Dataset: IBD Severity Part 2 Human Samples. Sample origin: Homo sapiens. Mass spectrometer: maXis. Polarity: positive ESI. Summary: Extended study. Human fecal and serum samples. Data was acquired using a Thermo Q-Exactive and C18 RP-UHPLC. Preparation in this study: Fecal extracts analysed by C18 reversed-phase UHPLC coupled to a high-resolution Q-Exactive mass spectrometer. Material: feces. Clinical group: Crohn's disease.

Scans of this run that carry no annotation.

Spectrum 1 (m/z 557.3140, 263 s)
strong (>30%): 557.308
medium (5-30%): 555.301 555.636
weak (<5%): 133.086 144.078 89.060 166.090 188.104 177.113 210.117

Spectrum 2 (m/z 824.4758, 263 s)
strong (>30%): 824.466
medium (5-30%): 821.985 822.486
weak (<5%): 133.087 177.113 821.459 188.103 232.129 221.141 813.977 813.477 89.059 265.165 210.119 276.154 254.145 166.089 144.077

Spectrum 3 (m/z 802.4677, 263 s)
strong (>30%): 177.112 133.086 221.139 89.060 199.127 243.152
medium (5-30%): 155.101 265.163 309.190 87.044 124.081 131.071 353.218 113.061 219.122 397.244 146.096 134.089

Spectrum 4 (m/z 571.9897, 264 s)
strong (>30%): 571.983
medium (5-30%): 569.978 570.312
weak (<5%): 144.078 133.087 166.091 177.113 89.060 188.104 210.117 232.130

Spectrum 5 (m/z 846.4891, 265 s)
strong (>30%): 846.480
medium (5-30%): 844.500 844.001
weak (<5%): 133.086 177.113 843.467 166.090 210.116 232.131 835.491 188.104 276.157 89.061 254.142 835.996 265.164 221.142 144.077

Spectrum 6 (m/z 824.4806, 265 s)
strong (>30%): 133.087 177.114 221.140 89.061 265.165
medium (5-30%): 199.127 175.096 117.091 287.179 243.153 161.119 155.099 124.081 309.191 134.089 178.116 222.142 168.107

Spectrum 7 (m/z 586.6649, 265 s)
strong (>30%): 586.659
medium (5-30%): 584.653 584.988
weak (<5%): 166.091 133.086 144.078 89.060 188.104 177.113 210.118 232.130 254.143

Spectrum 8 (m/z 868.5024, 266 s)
strong (>30%): 868.493
medium (5-30%): 866.514 866.010
weak (<5%): 133.086 177.113 89.061 221.139 265.164 858.000 188.104 166.090 865.485 243.151 199.125 210.118 175.098 232.129 857.499

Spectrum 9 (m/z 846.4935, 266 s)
strong (>30%): 133.087 177.113 221.140 89.061 199.128 265.169
medium (5-30%): 243.153 155.100 87.045 309.192 397.239 117.092 102.069 134.092 353.218 287.179 844.501 113.063

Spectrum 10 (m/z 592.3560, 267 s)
strong (>30%): 133.087 177.113 89.060 166.091 144.077
medium (5-30%): 188.105 124.081 221.140 210.117 102.068 155.100 146.095 232.130 254.145 87.045 199.126 80.055 134.090

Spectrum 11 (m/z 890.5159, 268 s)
strong (>30%): 890.505
medium (5-30%): 888.533 133.087 177.113 888.026 221.139
weak (<5%): 89.060 243.151 265.167 155.101 309.196 87.046 219.124 887.490 397.245 880.011 254.144 117.092

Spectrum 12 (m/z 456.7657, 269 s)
strong (>30%): 133.086 89.060 124.081 102.068 177.113
medium (5-30%): 80.055 73.029 87.044 144.077 146.094 221.139 155.099 131.070 134.090 166.091 137.063 111.073
weak (<5%): 152.060

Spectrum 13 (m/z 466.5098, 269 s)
strong (>30%): 133.086 89.060 177.112 144.077 166.090 124.081
medium (5-30%): 102.068 188.104 137.063 221.139 437.237 146.094 464.994 393.210 73.029 80.054 464.745 196.087

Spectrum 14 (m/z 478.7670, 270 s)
strong (>30%): 477.246 133.083 89.058 177.108 144.074
medium (5-30%): 166.087 188.100 124.078 221.135 475.992 102.065 137.060 476.243 146.091 475.741 210.111 437.225 232.125

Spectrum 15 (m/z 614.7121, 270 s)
strong (>30%): 133.084 177.108 89.058 144.074 166.087 188.100
medium (5-30%): 124.079 221.134 146.091 102.066 155.096 210.112 232.125 199.122 265.159 254.137 87.043 168.104

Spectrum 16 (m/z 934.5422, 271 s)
strong (>30%): 133.084 221.135 177.107 932.032 932.532 89.058 265.158
medium (5-30%): 199.120 155.099 243.147 441.257 222.144 175.093 397.232 353.208 309.190 102.067 159.102

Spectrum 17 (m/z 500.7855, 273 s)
strong (>30%): 133.080 89.056 177.104 144.070 499.244 166.082
medium (5-30%): 124.075 102.063 188.094 146.087 221.128 481.234 437.215 210.106 232.118 73.025 137.057 87.040

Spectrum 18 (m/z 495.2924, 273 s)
strong (>30%): 133.080 89.055 177.104 124.075 102.063
medium (5-30%): 144.070 166.082 80.051 146.087 221.127 73.025 87.040 155.092 188.094 168.098 481.237 393.189 437.213

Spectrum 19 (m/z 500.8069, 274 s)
strong (>30%): 133.082 89.057 102.064 124.077 177.107
medium (5-30%): 80.052 146.089 155.094 73.026 87.041 221.132 134.085 453.244 144.073 166.085 111.069 131.065
weak (<5%): 178.109

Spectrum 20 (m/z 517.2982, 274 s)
strong (>30%): 133.082 89.057 177.107 144.073 166.085 124.077
medium (5-30%): 102.065 188.097 146.089 221.131 210.111 80.052 232.123 73.026 155.094 254.135 481.245 87.042

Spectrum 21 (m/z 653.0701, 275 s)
strong (>30%): 133.082 177.107 89.057 124.077
medium (5-30%): 155.095 221.132 102.064 146.089 117.088 265.155 199.119 87.041 175.093 131.065 243.144 134.086 166.087 80.053

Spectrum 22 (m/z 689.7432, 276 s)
strong (>30%): 133.085 177.110 89.059 166.089 144.075 188.101
medium (5-30%): 221.136 210.114 124.079 232.127 155.097 102.067 146.092 254.140 168.105 199.124 687.706 131.069

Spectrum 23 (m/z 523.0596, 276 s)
strong (>30%): 133.084 89.059 177.110 124.079 102.067
medium (5-30%): 146.092 80.054 155.097 73.028 87.043 221.135 166.088 144.075 134.088 188.101 168.104 131.069 111.071

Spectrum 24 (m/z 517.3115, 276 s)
strong (>30%): 133.085 89.059 177.110 102.066 124.079 144.075
medium (5-30%): 166.089 146.092 221.135 188.101 155.098 80.054 168.105 73.028 437.230 87.043 349.179 393.205

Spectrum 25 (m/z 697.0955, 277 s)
strong (>30%): 133.086 177.113 89.060 155.100
medium (5-30%): 124.081 221.138 102.068 146.094 199.126 243.149 117.091 265.166 168.108 131.070 166.090 134.089 175.097 144.077

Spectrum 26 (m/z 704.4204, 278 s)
strong (>30%): 133.085 177.112 89.060 144.078 146.093
medium (5-30%): 166.089 221.138 155.098 124.080 232.127 188.102 254.141 199.125 102.069 644.011 210.117 175.097 309.190

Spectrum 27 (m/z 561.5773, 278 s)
strong (>30%): 133.087 177.113 89.060 144.077 166.090 188.104
medium (5-30%): 124.081 102.068 210.117 221.139 146.094 232.130 254.143 155.100 80.055 73.029 87.044 525.289

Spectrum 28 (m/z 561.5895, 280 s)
strong (>30%): 133.087 89.060 177.113 124.081 102.068
medium (5-30%): 144.078 166.091 146.095 80.055 188.105 155.100 221.139 87.045 73.029 168.108 210.117 232.130 131.071

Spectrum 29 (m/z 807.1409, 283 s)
strong (>30%): 133.084 177.110 188.100 89.058 221.135 166.088 210.113 144.075
medium (5-30%): 232.125 254.138 124.079 155.097 276.150 175.091 199.122 265.163 146.092 87.043

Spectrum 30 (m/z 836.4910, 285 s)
strong (>30%): 133.093 177.122 89.065 221.151 188.114 166.099 210.128 232.141
medium (5-30%): 254.157 144.085 155.107 276.171 168.117 146.102 199.135 309.209 117.098 834.852

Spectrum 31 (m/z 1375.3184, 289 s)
strong (>30%): 1372.842 1372.327 133.090 1373.341 1371.825 177.118 661.416 485.309 265.175
medium (5-30%): 441.287 353.228 529.340 309.198 573.370 793.518 617.394 705.445 397.254

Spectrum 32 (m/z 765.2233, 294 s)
strong (>30%): 133.090 177.118 89.063 124.085
medium (5-30%): 155.104 146.098 102.071 221.146 199.132 243.159 265.173 87.047 168.113 175.102 117.095 80.057 131.075 113.064

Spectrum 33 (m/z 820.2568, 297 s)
strong (>30%): 133.085 177.111 89.059 221.137
medium (5-30%): 124.080 199.124 146.093 155.098 168.106 265.162 243.150 102.067 131.069 190.120 117.091 87.043 175.096 134.088

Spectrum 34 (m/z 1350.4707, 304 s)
strong (>30%): 1348.722 1348.392 1348.048 177.104 133.081 309.177
medium (5-30%): 705.395 1346.727 485.270 221.127 441.248 397.224 529.293 399.231 371.208 351.185 661.364 353.205

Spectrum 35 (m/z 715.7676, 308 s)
strong (>30%): 133.088 89.061 177.115 124.083 102.069 144.080
medium (5-30%): 87.046 166.093 188.106 168.110 80.057 146.096 73.029 221.140 210.121 232.132 713.411 90.065

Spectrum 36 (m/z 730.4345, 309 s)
strong (>30%): 133.087 177.112 89.060 146.094 188.104
medium (5-30%): 124.082 166.091 221.141 102.069 254.143 210.116 168.108 155.100 144.078 199.127 232.131 117.091 190.121

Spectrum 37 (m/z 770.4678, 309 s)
strong (>30%): 133.087 177.112 89.060
medium (5-30%): 124.082 221.139 146.095 166.091 188.103 199.126 232.131 210.118 144.077 155.101 168.109 87.044 254.145 175.092 243.152

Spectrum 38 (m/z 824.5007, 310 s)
strong (>30%): 133.087 177.113 89.060
medium (5-30%): 124.081 188.105 221.139 102.069 146.095 166.090 155.099 87.044 117.091 199.127 243.154 168.108 232.130 309.190 175.098

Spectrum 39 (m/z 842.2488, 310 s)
strong (>30%): 133.086 177.113 89.060 221.140 146.094
medium (5-30%): 124.082 168.107 102.068 155.100 166.091 199.127 188.105 243.151 175.096 144.077 254.144 265.166 232.131

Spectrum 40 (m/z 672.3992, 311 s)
strong (>30%): 133.086 177.112 89.060 124.081 188.104
medium (5-30%): 144.078 166.090 102.067 221.138 146.095 155.098 232.129 210.115 168.108 199.126 669.976 87.044 254.142

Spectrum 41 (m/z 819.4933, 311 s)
strong (>30%): 133.086 177.111 373.273 89.060
medium (5-30%): 221.138 124.083 210.117 155.100 166.090 168.107 199.125 175.095 265.165 371.257 188.102 117.091 254.146 232.127

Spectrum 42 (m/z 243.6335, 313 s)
strong (>30%): 224.123 105.069 107.086 206.113 170.076 215.119 93.070 233.126 97.967
medium (5-30%): 159.116 197.105 146.108 119.086 81.069 185.049 147.114 199.064 79.054

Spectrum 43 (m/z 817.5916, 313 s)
strong (>30%): 355.257 373.267
medium (5-30%): 374.271 356.260
weak (<5%): 391.277 337.247 375.273 357.263

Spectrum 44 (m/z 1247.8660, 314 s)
strong (>30%): 839.547 840.550
medium (5-30%): 431.269 841.552 818.569 817.567 432.272
weak (<5%): 632.903 632.400 855.513 426.314 856.514 819.574 373.268 842.557

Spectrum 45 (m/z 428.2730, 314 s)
strong (>30%): 355.257
medium (5-30%): 356.260 373.266
weak (<5%): 245.150 357.262 213.161 411.213 337.246 319.235 199.146 159.113 147.115 261.182

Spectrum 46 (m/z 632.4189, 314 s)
strong (>30%): 133.084 355.257 177.110 89.058 124.079 102.066 373.267
medium (5-30%): 146.092 356.261 144.075 221.135 155.097 166.087 80.053 87.043 168.104 73.027 210.113

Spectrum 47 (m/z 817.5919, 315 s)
strong (>30%): 355.256 373.266
medium (5-30%): 374.270 356.259
weak (<5%): 391.277 375.274 337.247 357.263 133.084

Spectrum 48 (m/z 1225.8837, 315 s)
strong (>30%): 817.564 818.567 373.266
medium (5-30%): 819.567 799.557 374.271 355.256 800.558
weak (<5%): 391.277 781.551 356.259 820.571

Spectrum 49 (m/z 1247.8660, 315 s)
strong (>30%): 839.545 840.547
medium (5-30%): 431.267 841.553 818.564 432.270
weak (<5%): 817.567 427.317 855.511 426.314 819.569 835.591 842.549

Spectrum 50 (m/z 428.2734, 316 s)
strong (>30%): 355.256
medium (5-30%): 356.259 373.266
weak (<5%): 357.261 245.150 213.159 259.164 374.267 337.249

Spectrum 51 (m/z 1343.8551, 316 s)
strong (>30%): 839.545 840.545
medium (5-30%): 841.554
weak (<5%): 842.555 431.270

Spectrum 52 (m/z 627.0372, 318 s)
strong (>30%): 133.086 177.113 89.060 124.081 102.068 146.094
medium (5-30%): 155.099 221.139 166.091 144.077 80.055 188.104 624.035 168.108 73.029 210.117 87.045 232.130

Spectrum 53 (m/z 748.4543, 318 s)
strong (>30%): 133.086 177.113 89.061 166.091 210.118
medium (5-30%): 124.081 144.078 146.094 188.104 155.099 102.067 265.149 232.132 199.127 221.139 276.156 175.097 168.105

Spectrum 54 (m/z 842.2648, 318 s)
strong (>30%): 133.087 146.094 177.113 89.060 124.081
medium (5-30%): 221.142 168.108 254.143 199.125 265.167 175.097 210.115 166.089 155.100 188.104 309.197 117.093 131.070

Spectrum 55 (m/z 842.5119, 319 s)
strong (>30%): 133.086 177.112 124.082 89.060
medium (5-30%): 146.095 265.164 221.138 155.100 210.119 117.090 168.108 166.091 87.046 188.105 102.069 199.129 219.119 309.188

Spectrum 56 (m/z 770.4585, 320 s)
strong (>30%): 133.087 177.112 89.060 146.096 221.139 124.080
medium (5-30%): 166.092 168.107 190.120 102.069 188.104 155.100 232.130 199.127 131.071 254.142 210.117 117.093

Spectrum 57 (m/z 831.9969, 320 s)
strong (>30%): 133.086 177.113 221.142
medium (5-30%): 89.060 265.165 188.102 190.121 102.067 175.097 124.082 210.120 232.128 131.071 146.096 155.102 309.193 168.107 176.107

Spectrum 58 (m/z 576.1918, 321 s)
strong (>30%): 133.086 89.060 124.082 102.068 177.113 73.029
medium (5-30%): 80.055 144.077 146.096 221.139 166.093 210.116 277.096 87.045 117.091 232.131 73.065 134.090

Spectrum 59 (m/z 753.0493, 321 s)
strong (>30%): 133.086 177.113 124.082 155.100 89.060 166.091 146.093 188.102 221.139 232.131
medium (5-30%): 210.115 144.078 87.043 243.151 265.167 254.142 219.124 73.030

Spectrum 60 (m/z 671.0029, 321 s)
strong (>30%): 133.086 177.113 89.060 124.081 102.068 146.094
medium (5-30%): 144.077 166.091 188.105 210.116 232.130 168.107 87.044 221.139 80.055 155.099 199.125 254.142

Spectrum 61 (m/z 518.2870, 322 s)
strong (>30%): 431.248 467.270 449.257 413.237 395.227
medium (5-30%): 432.249 468.272 450.261 89.061 133.086 414.237 396.232 73.030 485.276 433.255 196.088 87.046 102.067

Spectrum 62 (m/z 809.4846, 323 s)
strong (>30%): 415.284 133.086 177.112
medium (5-30%): 416.287 146.094 89.060 254.145 168.108 188.101 232.130 124.081 117.091 199.128 210.117 265.163 166.091 155.098 175.101

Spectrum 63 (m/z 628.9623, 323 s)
strong (>30%): 133.087 89.060 177.113 124.081 166.091 144.077
medium (5-30%): 102.068 146.095 232.130 188.102 210.118 221.141 155.101 168.108 199.127 131.071 190.121 73.029

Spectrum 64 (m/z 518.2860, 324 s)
strong (>30%): 467.267 431.246 449.257 413.240 468.270 432.253
medium (5-30%): 395.224 451.266 450.261 89.060 133.089 102.068 174.073 177.113 233.075 414.246 124.081 73.030

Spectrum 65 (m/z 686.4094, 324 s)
strong (>30%): 133.087 89.061 177.113 124.082 146.094 144.077 166.090
medium (5-30%): 221.140 210.119 155.101 232.131 102.068 188.103 168.108 254.142 80.056 199.123 279.820

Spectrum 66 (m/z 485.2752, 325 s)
strong (>30%): 162.113
medium (5-30%): 426.196 163.116 324.165
weak (<5%): 103.041 427.193 342.174 90.978 102.092

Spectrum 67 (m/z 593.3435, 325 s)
strong (>30%): 133.086 89.060 177.113 303.171 124.081 102.068 301.155 146.094 166.090
medium (5-30%): 144.077 180.104 188.104 221.140 80.054 155.103 232.134 168.108 73.029

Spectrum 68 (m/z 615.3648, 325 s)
strong (>30%): 133.086 177.113 89.060 124.081 166.091 146.094 144.078 188.106
medium (5-30%): 102.068 155.099 221.138 87.045 80.055 254.145 210.116 232.127 613.338 613.299

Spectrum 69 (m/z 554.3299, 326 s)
strong (>30%): 133.086 89.061 102.068 124.080 177.114 232.129 144.077 166.091
medium (5-30%): 87.045 146.094 80.054 188.102 117.094 73.029 221.137 137.064 210.119 221.120

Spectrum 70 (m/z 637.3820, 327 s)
strong (>30%): 133.086 89.060 177.113 124.081 102.068 166.090 146.094
medium (5-30%): 144.078 221.140 87.045 210.117 188.104 232.131 155.100 168.107 175.096 254.145 235.794

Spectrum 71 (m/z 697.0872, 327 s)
strong (>30%): 177.113 133.087 89.060 124.081 166.092 221.139 144.077
medium (5-30%): 102.068 210.118 146.094 87.045 190.123 254.144 155.098 265.166 276.155 232.132 188.104

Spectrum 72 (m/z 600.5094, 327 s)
strong (>30%): 133.086 89.060 177.113 124.081 102.068
medium (5-30%): 146.095 166.091 144.076 80.054 188.104 221.138 155.099 168.108 210.119 254.141 73.028 134.089 232.130

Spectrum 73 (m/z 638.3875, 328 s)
strong (>30%): 133.086 89.060 177.113 124.082 144.078 102.068 188.104
medium (5-30%): 166.091 146.094 221.139 232.130 80.055 210.117 199.125 254.144 221.117 73.030 331.173

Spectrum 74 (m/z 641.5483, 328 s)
strong (>30%): 133.087 124.081 177.113 89.060 166.091 102.068 144.078
medium (5-30%): 188.103 221.137 146.095 232.127 155.100 276.157 117.092 254.143 210.118 134.089 80.055
